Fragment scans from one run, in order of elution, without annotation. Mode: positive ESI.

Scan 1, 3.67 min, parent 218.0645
[75.0138,3]
[79.0236,3]
[103.0259,4]
[105.0417,3]
[109.0760,4]
[111.0196,3]
[113.0337,3]
[116.0261,8]
[117.0302,6]
[124.0925,3]
[129.0452,3]
[130.0397,4]
[131.0619,8]
[133.0643,5]
[135.0676,3]
[143.0636,3]
[144.0211,100]
[145.0281,20]
[147.0575,3]
[155.0472,7]
[157.0330,2]
[158.0397,6]
[160.0510,5]
[175.0427,5]
[190.0680,4]
[218.0640,18]

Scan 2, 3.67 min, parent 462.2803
[136.0376,2]
[232.1174,1]
[234.1298,1]
[260.1512,1]
[330.1967,3]
[331.2010,1]
[348.2085,5]
[349.2118,1]
[350.2197,1]
[426.2581,1]
[444.2696,11]
[445.2737,3]
[446.2816,2]
[447.2871,1]
[460.2675,1]
[462.2809,100]

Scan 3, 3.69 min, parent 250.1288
[70.0313,3]
[79.0247,4]
[86.0672,59]
[87.0724,4]
[91.0253,100]
[92.0300,6]
[103.0234,2]
[105.0440,6]
[111.0208,3]
[118.0408,2]
[119.0598,4]
[123.0558,3]
[129.0463,2]
[131.0616,4]
[132.0790,10]
[133.0787,4]
[141.0453,2]
[143.0610,6]
[145.0792,3]
[146.0723,2]
[155.0639,3]
[159.0959,3]
[161.1110,3]
[173.0814,2]
[195.0950,3]
[201.0279,3]
[220.1620,4]
[250.1261,2]

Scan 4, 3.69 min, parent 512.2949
[86.0671,14]
[95.0580,15]
[109.0762,15]
[110.0446,21]
[136.0154,43]
[154.0278,41]
[175.0996,16]
[182.0251,20]
[184.0531,20]
[186.0943,30]
[200.0371,46]
[236.1340,42]
[248.1129,34]
[266.1258,100]
[267.1281,19]
[279.2187,46]
[280.2222,15]
[284.1514,28]
[294.1339,26]
[312.1351,88]
[335.2455,18]
[353.2586,88]
[354.2646,23]
[433.2314,17]
[509.2740,20]
[510.2328,15]
[510.2636,20]
[510.2955,27]

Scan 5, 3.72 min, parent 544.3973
[111.0540,8]
[135.0929,7]
[143.0040,20]
[161.1117,8]
[177.1069,8]
[182.1344,7]
[209.1236,100]
[210.1303,73]
[211.1333,12]
[229.1415,8]
[236.1337,11]
[284.1519,9]
[296.2176,7]
[421.2463,17]
[438.2436,10]
[439.2573,79]
[440.2628,20]
[464.2855,7]
[465.2971,12]
[467.2112,7]
[479.3087,11]
[480.3196,25]
[481.3257,7]
[497.3183,18]
[498.3309,33]
[499.3349,9]
[542.2642,11]
[544.3984,89]

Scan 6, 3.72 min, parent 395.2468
[81.0150,5]
[105.0440,2]
[109.0747,2]
[114.0288,3]
[120.0541,2]
[124.0147,5]
[127.0253,13]
[130.0407,100]
[131.0445,11]
[146.0380,2]
[160.0558,2]
[174.0347,3]
[190.0675,52]
[191.0715,5]
[207.0958,2]
[209.0435,3]
[234.1349,2]
[238.1628,2]
[252.1808,12]
[253.1856,3]
[284.1542,2]
[296.1544,4]
[298.1888,29]
[299.1925,4]
[349.2379,2]
[352.2156,3]
[378.2903,2]
[395.2475,7]

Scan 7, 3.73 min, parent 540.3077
[118.0607,21]
[130.0404,11]
[143.0046,43]
[209.1239,43]
[210.1310,26]
[277.2034,27]
[295.2158,48]
[296.2205,14]
[419.2303,10]
[421.2456,21]
[437.2415,46]
[438.2447,20]
[439.2558,73]
[440.2588,14]
[458.1194,12]
[463.2833,26]
[464.2820,8]
[465.2935,12]
[478.3047,60]
[479.3084,18]
[480.3195,15]
[496.3166,100]
[497.3206,38]
[498.3290,33]
[504.1270,11]
[520.2657,9]
[522.1351,9]
[538.2790,75]

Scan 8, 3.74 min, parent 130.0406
[77.0081,30]
[78.0119,3]
[95.0216,10]
[101.0093,3]
[102.0202,4]
[103.0273,42]
[104.0304,8]
[105.0177,21]
[128.0256,12]
[130.0409,100]

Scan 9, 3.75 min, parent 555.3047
[86.0663,5]
[130.0402,2]
[130.0618,2]
[132.0780,8]
[140.0837,2]
[182.1345,3]
[184.0540,14]
[228.1427,4]
[282.1348,8]
[283.1402,2]
[284.1500,5]
[292.1216,18]
[293.1249,4]
[310.1326,100]
[311.1363,23]
[312.1400,3]
[328.1443,32]
[329.1466,8]
[330.1525,2]
[408.2255,2]
[424.2072,7]
[425.2099,4]
[511.3144,4]
[512.3170,3]
[552.2945,2]
[552.3376,2]
[553.2950,3]
[555.3053,43]

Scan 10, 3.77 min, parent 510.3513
[109.0748,6]
[111.0289,61]
[112.0323,4]
[118.0605,14]
[121.0760,3]
[141.1051,9]
[177.0723,4]
[229.1276,3]
[236.1338,9]
[277.2047,3]
[278.1745,12]
[279.1771,3]
[279.2166,3]
[284.1493,4]
[351.2425,4]
[353.2589,3]
[407.2836,57]
[408.2871,20]
[418.3038,3]
[433.3249,23]
[434.3270,7]
[448.3487,60]
[449.3510,19]
[466.3595,100]
[467.3626,34]
[468.3647,5]
[507.3408,4]
[508.2766,5]

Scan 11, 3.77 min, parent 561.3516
[130.0621,1]
[184.0558,1]
[209.1223,1]
[236.1348,4]
[237.1382,1]
[330.1988,2]
[348.2085,23]
[349.2132,6]
[350.2219,1]
[390.2422,1]
[404.2826,1]
[444.2920,2]
[445.2903,1]
[452.3091,1]
[494.3428,2]
[495.3466,1]
[512.3558,4]
[513.3610,1]
[515.3458,4]
[516.3483,1]
[526.3731,1]
[544.3827,1]
[558.3730,1]
[559.3371,1]
[561.3519,100]

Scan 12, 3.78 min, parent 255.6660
[81.0390,2]
[100.0475,2]
[105.0070,18]
[106.0099,2]
[111.0287,4]
[118.0606,8]
[163.0547,11]
[164.0587,3]
[181.0564,3]
[186.0966,10]
[187.1005,3]
[199.1065,3]
[200.1114,4]
[201.1211,100]
[202.1233,10]
[209.0522,3]
[213.1226,6]
[214.1023,4]
[214.1241,2]
[222.1803,2]
[224.1282,3]
[227.0659,5]
[227.1370,17]
[228.1407,2]
[236.1334,5]
[239.1502,4]
[242.1624,31]
[243.1669,3]

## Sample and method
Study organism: Several mushrooms species
Acquired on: impact HD
Material: mushroom fruiting body tissue
Setting: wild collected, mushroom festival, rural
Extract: methanol
Title: Mount Pisgah Mushrooms 2019 Samples
Keywords: Mushrooms, Mount Pisgah
